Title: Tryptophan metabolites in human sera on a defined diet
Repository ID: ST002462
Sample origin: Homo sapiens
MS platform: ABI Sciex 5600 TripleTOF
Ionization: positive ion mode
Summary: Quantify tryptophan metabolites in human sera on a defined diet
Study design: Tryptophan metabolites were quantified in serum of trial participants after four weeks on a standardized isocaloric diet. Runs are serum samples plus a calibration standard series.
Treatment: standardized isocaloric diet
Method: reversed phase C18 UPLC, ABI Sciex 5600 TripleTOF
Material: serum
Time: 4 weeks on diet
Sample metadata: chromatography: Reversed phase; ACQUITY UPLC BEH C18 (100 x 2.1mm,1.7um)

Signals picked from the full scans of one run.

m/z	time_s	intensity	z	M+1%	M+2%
95.057	32	6.4e1	-	-	-
153.143	35	7.9e1	-	-	-
165.108	35	6.6e1	-	-	-
224.094	35	5.4e1	-	-	-
201.099	35	5.3e1	-	-	-
182.980	37	1.3e2	-	-	-
234.117	37	8.9e1	-	-	-
211.130	37	7.1e1	-	-	-
165.083	37	4.1e1	-	-	-
82.020	39	5.1e2	-	-	-
84.966	39	5.1e2	-	-	-
111.020	39	4.5e2	-	-	-
112.017	39	3.9e2	-	-	-
67.026	39	1.6e2	-	-	-
66.023	39	1.0e2	-	-	-
62.028	39	8.1e1	-	-	-
253.940	42	3.1e2	-	-	-
309.202	42	2.7e2	-	-	-
129.066	42	1.1e2	-	-	-
335.167	44	6.2e2	1	34	-
313.074	44	6.1e2	-	-	-
84.087	44	5.7e2	1	10	-
169.112	44	5.5e2	-	-	-
340.974	44	4.3e2	-	-	-
477.970	44	1.8e2	-	-	-
239.116	44	1.3e2	-	-	-
429.294	44	7.7e1	-	-	-
114.076	46	8.3e2	-	-	-
136.061	46	5.8e2	-	-	-
395.088	46	5.3e2	-	-	-
110.081	46	4.8e2	-	-	-
214.079	46	2.7e2	-	-	-
449.069	46	2.7e2	-	-	-
157.096	46	1.6e2	-	-	-
161.181	46	8.4e1	-	-	-
172.074	46	7.2e1	-	-	-
193.102	46	6.4e1	-	-	-
301.178	46	4.3e1	-	-	-
393.346	48	2.7e2	-	-	-
393.128	48	2.1e2	1	41	-
242.190	48	1.7e2	-	-	-
185.062	48	1.6e2	-	-	-
381.070	48	1.4e2	-	-	-
182.101	48	8.7e1	-	-	-
252.112	48	7.6e1	-	-	-
377.141	48	6.5e1	-	-	-
197.122	51	6.1e2	-	-	-
178.077	51	5.0e2	-	-	-
158.483	51	2.1e2	-	-	-
216.038	51	1.2e2	-	-	-
213.098	51	1.1e2	-	-	-
190.932	51	9.8e1	-	-	-
90.703	51	9.4e1	-	-	-
299.232	51	7.5e1	-	-	-
177.080	53	7.8e2	-	-	-
226.265	53	5.4e2	-	-	-
243.957	53	5.1e2	-	-	-
413.318	53	5.0e2	1	43	-
176.140	53	4.2e2	-	-	-
361.824	53	4.2e2	-	-	-
287.104	53	3.8e2	-	-	-
235.083	53	3.5e2	-	-	-
486.068	53	3.0e2	-	-	-
179.109	53	3.0e2	-	-	-
343.068	53	2.5e2	-	-	-
396.093	53	2.3e2	-	-	-
201.064	53	2.2e2	-	-	-
122.935	53	1.8e2	-	-	-
207.074	53	1.7e2	-	-	-
108.958	53	1.6e2	-	-	-
371.078	53	1.3e2	-	-	-
318.168	58	1.5e2	-	-	-
124.098	58	7.8e1	-	-	-
235.192	60	8.7e2	-	-	-
291.152	60	3.9e2	-	-	-
234.123	60	2.8e2	-	-	-
273.139	60	2.3e2	-	-	-
278.156	62	7.6e2	-	-	-
85.035	62	5.1e2	-	-	-
97.036	62	4.7e2	-	-	-
235.121	62	3.6e2	-	-	-
288.110	62	2.4e2	-	-	-
148.111	65	8.6e2	-	-	-
145.063	65	7.7e2	-	-	-
200.067	65	7.5e2	-	-	-
215.996	65	5.8e2	-	-	-
198.109	65	4.7e2	-	-	-
127.050	65	4.6e2	-	-	-
129.067	65	3.4e2	-	-	-
157.113	65	2.8e2	-	-	-
173.110	65	2.8e2	-	-	-
99.052	65	2.3e2	-	-	-
185.980	65	2.3e2	-	-	-
200.089	65	1.9e2	-	-	-
158.977	67	5.7e2	-	-	-
96.968	67	5.0e2	-	-	-
215.077	67	4.7e2	-	-	-
130.978	67	3.8e2	-	-	-
352.354	67	2.9e2	-	-	-
112.966	67	2.8e2	-	-	-
136.074	67	2.3e2	-	-	-
391.333	67	2.2e2	-	-	-
143.972	67	1.3e2	-	-	-
102.064	69	8.8e2	-	-	-
56.053	69	6.7e2	-	-	-
84.087	69	6.5e2	-	-	-
171.094	69	1.8e2	-	-	-
157.077	71	1.6e2	-	-	-
148.058	74	8.1e2	-	-	-
91.061	74	7.2e2	-	-	-
268.136	74	6.5e2	-	-	-
154.100	74	5.2e2	-	-	-
211.094	74	2.9e2	-	-	-
144.079	74	2.7e2	-	-	-
212.067	74	2.4e2	-	-	-
351.349	74	2.2e2	-	-	-
224.098	74	1.1e2	-	-	-
274.125	76	6.7e2	-	-	-
291.106	76	5.4e2	-	-	-
119.059	76	2.4e2	-	-	-
160.076	76	1.6e2	-	-	-
174.094	76	1.0e2	-	-	-
131.703	76	9.3e1	-	-	-
141.178	76	5.5e1	-	-	-
256.996	78	2.5e2	-	-	-
239.029	78	7.7e1	-	-	-
98.992	81	3.9e2	-	-	-
129.030	81	2.5e2	-	-	-
341.133	81	1.7e2	-	-	-
128.045	81	1.6e2	-	-	-
237.025	81	1.2e2	-	-	-
385.358	81	9.8e1	-	-	-
279.193	81	8.8e1	-	-	-
159.129	81	8.4e1	-	-	-
130.084	81	4.6e1	-	-	-
258.994	90	2.1e2	-	-	-
153.106	90	7.3e1	-	-	-
201.145	90	7.0e1	-	-	-
187.129	90	4.6e1	-	-	-
151.091	90	4.6e1	-	-	-
198.148	92	4.4e1	-	-	-
313.184	94	1.6e2	-	-	-
181.073	94	1.0e2	-	-	-
155.195	94	1.0e2	-	-	-
221.177	94	9.8e1	-	-	-
156.082	94	9.7e1	-	-	-
182.079	94	8.8e1	-	-	-
213.146	94	8.3e1	-	-	-
149.950	94	8.0e1	-	-	-
148.054	94	7.2e1	-	-	-
155.122	94	7.1e1	-	-	-
178.104	94	6.3e1	-	-	-
193.180	94	5.8e1	-	-	-
90.911	94	4.3e1	-	-	-
84.051	97	5.8e2	-	-	-
215.040	97	2.4e2	-	-	-
139.016	97	1.8e2	-	-	-
143.048	97	1.6e2	-	-	-
204.108	97	1.6e2	-	-	-
111.017	97	1.3e2	-	-	-
101.031	97	1.3e2	-	-	-
219.128	97	1.0e2	-	-	-
169.213	97	1.0e2	-	-	-
53.847	97	7.7e1	-	-	-
230.127	97	6.4e1	-	-	-
211.164	97	5.6e1	-	-	-
153.143	97	4.9e1	-	-	-
135.130	97	4.8e1	-	-	-
116.116	97	4.0e1	-	-	-
73.070	97	3.9e1	-	-	-
137.110	97	3.8e1	-	-	-
117.065	97	2.6e1	-	-	-
137.059	99	8.7e2	1	16	8
352.355	99	5.9e2	-	-	-
181.045	99	5.5e2	-	-	-
465.505	99	4.5e2	-	-	-
127.051	99	4.3e2	-	-	-
291.104	99	3.9e2	-	-	-
371.147	99	3.8e2	-	-	-
269.120	99	3.3e2	-	-	-
220.206	99	3.1e2	-	-	-
339.218	99	3.0e2	-	-	-
131.065	99	2.9e2	-	-	-
384.348	99	2.8e2	-	-	-
253.209	99	2.8e2	-	-	-
110.070	99	2.3e2	-	-	-
371.360	99	2.1e2	-	-	-
373.144	99	2.1e2	-	-	-
251.214	99	2.1e2	-	-	-
279.193	99	2.1e2	-	-	-
258.164	99	2.1e2	-	-	-
158.134	99	1.9e2	-	-	-
185.113	99	1.9e2	-	-	-
355.116	99	1.8e2	-	-	-
196.128	99	1.8e2	-	-	-
193.141	99	1.8e2	-	-	-
224.094	99	1.6e2	-	-	-
239.264	99	1.6e2	-	-	-
109.111	99	1.6e2	-	-	-
354.368	99	1.6e2	-	-	-
147.129	99	1.5e2	-	-	-
171.126	99	1.5e2	-	-	-
109.038	99	1.5e2	-	-	-
392.337	99	1.5e2	-	-	-
146.071	99	1.4e2	-	-	-
126.033	99	1.4e2	-	-	-
201.979	99	1.4e2	-	-	-
129.030	99	1.4e2	-	-	-
368.349	99	1.4e2	-	-	-
151.125	99	1.3e2	-	-	-
108.054	99	1.2e2	-	-	-
257.275	99	1.2e2	-	-	-
97.037	99	1.2e2	-	-	-
93.044	99	1.1e2	-	-	-
85.108	99	1.1e2	-	-	-
170.135	99	1.1e2	-	-	-
188.113	99	1.1e2	-	-	-
179.127	99	1.1e2	-	-	-
172.151	99	1.1e2	-	-	-
135.056	99	1.1e2	-	-	-
177.113	99	9.8e1	-	-	-
104.079	99	8.9e1	-	-	-
121.076	99	8.8e1	-	-	-
111.090	99	8.7e1	-	-	-
156.117	99	8.6e1	-	-	-
118.133	99	8.4e1	-	-	-
102.064	99	7.9e1	-	-	-
188.074	99	7.6e1	-	-	-
123.092	99	7.1e1	-	-	-
157.080	99	6.9e1	-	-	-
108.090	99	6.7e1	-	-	-
123.128	99	6.4e1	-	-	-
81.038	99	5.8e1	-	-	-
145.083	99	5.5e1	-	-	-
125.034	99	5.1e1	-	-	-
100.121	99	4.1e1	-	-	-
87.051	101	1.7e2	-	-	-
121.112	101	6.3e1	-	-	-
160.150	101	5.8e1	-	-	-
111.126	101	5.2e1	-	-	-
133.041	101	4.8e1	-	-	-
115.062	101	3.8e1	-	-	-
90.062	104	1.3e2	-	-	-
316.174	104	1.2e2	-	-	-
163.091	104	9.0e1	-	-	-
201.076	104	8.5e1	-	-	-
158.035	104	7.6e1	-	-	-
197.150	104	7.0e1	-	-	-
167.052	104	6.5e1	-	-	-
142.063	104	6.1e1	-	-	-
125.072	104	6.0e1	-	-	-
349.332	104	5.6e1	-	-	-
103.048	104	5.3e1	-	-	-
172.079	104	5.0e1	-	-	-
185.212	104	5.0e1	-	-	-
248.100	104	4.0e1	-	-	-
297.294	106	7.8e1	-	-	-
176.108	106	6.0e1	-	-	-
242.281	106	6.0e1	-	-	-
175.127	106	5.3e1	-	-	-
309.260	106	4.5e1	-	-	-
372.148	108	1.5e2	-	-	-
234.117	108	1.4e2	-	-	-
154.066	108	1.1e2	-	-	-
184.116	108	7.8e1	-	-	-
167.124	108	6.8e1	-	-	-
100.048	108	6.7e1	-	-	-
214.166	108	6.0e1	-	-	-
273.829	108	4.8e1	-	-	-
109.912	108	4.2e1	-	-	-
59.053	111	2.7e2	-	-	-
257.279	111	7.9e1	-	-	-
270.311	111	7.5e1	-	-	-
203.993	111	7.5e1	-	-	-
70.069	111	7.2e1	-	-	-
95.093	111	6.7e1	-	-	-
174.131	111	5.5e1	-	-	-
178.943	111	4.2e1	-	-	-
122.073	111	3.8e1	-	-	-
225.115	111	3.7e1	-	-	-
132.942	111	3.4e1	-	-	-
100.084	113	7.9e2	-	-	-
225.284	113	6.4e2	-	-	-
148.947	113	6.0e2	-	-	-
133.941	113	4.7e2	-	-	-
220.136	113	4.2e2	-	-	-
140.106	113	3.9e2	1	15	-
219.198	113	3.7e2	-	-	-
279.127	113	3.6e2	-	-	-
358.249	113	3.5e2	-	-	-
149.107	113	3.4e2	-	-	-
192.053	113	3.1e2	-	-	-
367.342	113	2.6e2	-	-	-
150.944	113	2.6e2	-	-	-
383.341	113	2.4e2	-	-	-
205.109	113	2.4e2	-	-	-
146.096	113	2.4e2	-	-	-
150.068	113	2.4e2	-	-	-
135.940	113	2.3e2	-	-	-
466.504	113	2.3e2	-	-	-
152.087	113	2.1e2	-	-	-
169.114	113	2.1e2	-	-	-
138.070	113	2.0e2	-	-	-
200.096	113	2.0e2	-	-	-
102.100	113	2.0e2	-	-	-
283.296	113	1.9e2	-	-	-
199.129	113	1.9e2	-	-	-
99.053	113	1.8e2	-	-	-
327.119	113	1.8e2	-	-	-
132.078	113	1.8e2	-	-	-
140.084	113	1.8e2	-	-	-
385.353	113	1.7e2	-	-	-
127.160	113	1.7e2	-	-	-
141.081	113	1.6e2	-	-	-
227.166	113	1.6e2	-	-	-
160.114	113	1.6e2	-	-	-
146.042	113	1.6e2	-	-	-
381.326	113	1.5e2	-	-	-
107.915	113	1.5e2	-	-	-
130.098	113	1.5e2	-	-	-
271.124	113	1.5e2	-	-	-
173.097	113	1.4e2	-	-	-
168.119	113	1.3e2	-	-	-
281.085	113	1.3e2	-	-	-
124.088	113	1.3e2	-	-	-
143.096	113	1.3e2	-	-	-
139.088	113	1.3e2	-	-	-
111.054	113	1.3e2	-	-	-
182.084	113	1.2e2	-	-	-
121.040	113	1.1e2	-	-	-
176.946	113	1.1e2	-	-	-
96.052	113	1.1e2	-	-	-
107.095	113	1.1e2	-	-	-
175.058	113	1.0e2	-	-	-
142.100	113	1.0e2	-	-	-
82.072	113	9.9e1	-	-	-
99.123	113	9.9e1	-	-	-
113.142	113	9.5e1	-	-	-
159.062	113	9.4e1	-	-	-
181.117	113	9.3e1	-	-	-
207.195	113	9.3e1	-	-	-
167.097	113	8.9e1	-	-	-
84.088	113	8.4e1	-	-	-
125.998	113	8.4e1	-	-	-
143.122	113	8.3e1	-	-	-
181.144	113	8.0e1	-	-	-
166.915	113	7.7e1	-	-	-
105.044	113	7.6e1	-	-	-
97.109	113	7.3e1	-	-	-
97.072	113	7.3e1	-	-	-
137.108	113	6.9e1	-	-	-
130.134	113	6.8e1	-	-	-
101.069	113	6.0e1	-	-	-
205.182	113	5.7e1	-	-	-
192.903	113	4.1e1	-	-	-
233.184	115	6.3e2	-	-	-
241.280	115	2.7e2	-	-	-
85.035	115	1.3e2	-	-	-
69.049	115	1.2e2	-	-	-
88.083	115	8.8e1	-	-	-
137.936	115	7.0e1	-	-	-
195.138	115	6.8e1	-	-	-
115.049	115	5.5e1	-	-	-
115.970	115	5.3e1	-	-	-
105.079	115	3.0e1	-	-	-
131.942	117	4.2e2	-	-	-
123.066	117	4.2e2	-	-	-
341.136	117	3.7e2	-	-	-
226.288	117	1.8e2	-	-	-
112.086	117	1.7e2	-	-	-
113.069	117	1.5e2	-	-	-
141.177	117	1.4e2	-	-	-
223.088	117	1.3e2	-	-	-
135.090	117	1.0e2	-	-	-
133.111	117	9.2e1	-	-	-
158.170	117	8.1e1	-	-	-
173.076	117	7.9e1	-	-	-
125.106	117	6.7e1	-	-	-
75.049	120	8.4e1	-	-	-
81.076	120	6.1e1	-	-	-
148.112	122	1.2e2	-	-	-
165.109	122	1.1e2	-	-	-
171.124	122	5.5e1	-	-	-
367.197	124	4.6e2	-	-	-
184.079	124	2.3e2	-	-	-
271.294	124	1.4e2	-	-	-
168.081	124	1.1e2	-	-	-
161.029	124	8.3e1	-	-	-
285.857	124	7.4e1	-	-	-
186.133	124	7.2e1	-	-	-
81.039	124	4.5e1	-	-	-
183.071	127	6.5e2	-	-	-
162.074	127	4.4e2	-	-	-
167.074	127	4.1e2	-	-	-
145.047	127	1.6e2	-	-	-
199.068	127	1.5e2	-	-	-
124.051	127	8.0e1	-	-	-
157.112	127	7.5e1	-	-	-
226.936	127	7.2e1	-	-	-
239.115	127	6.2e1	-	-	-
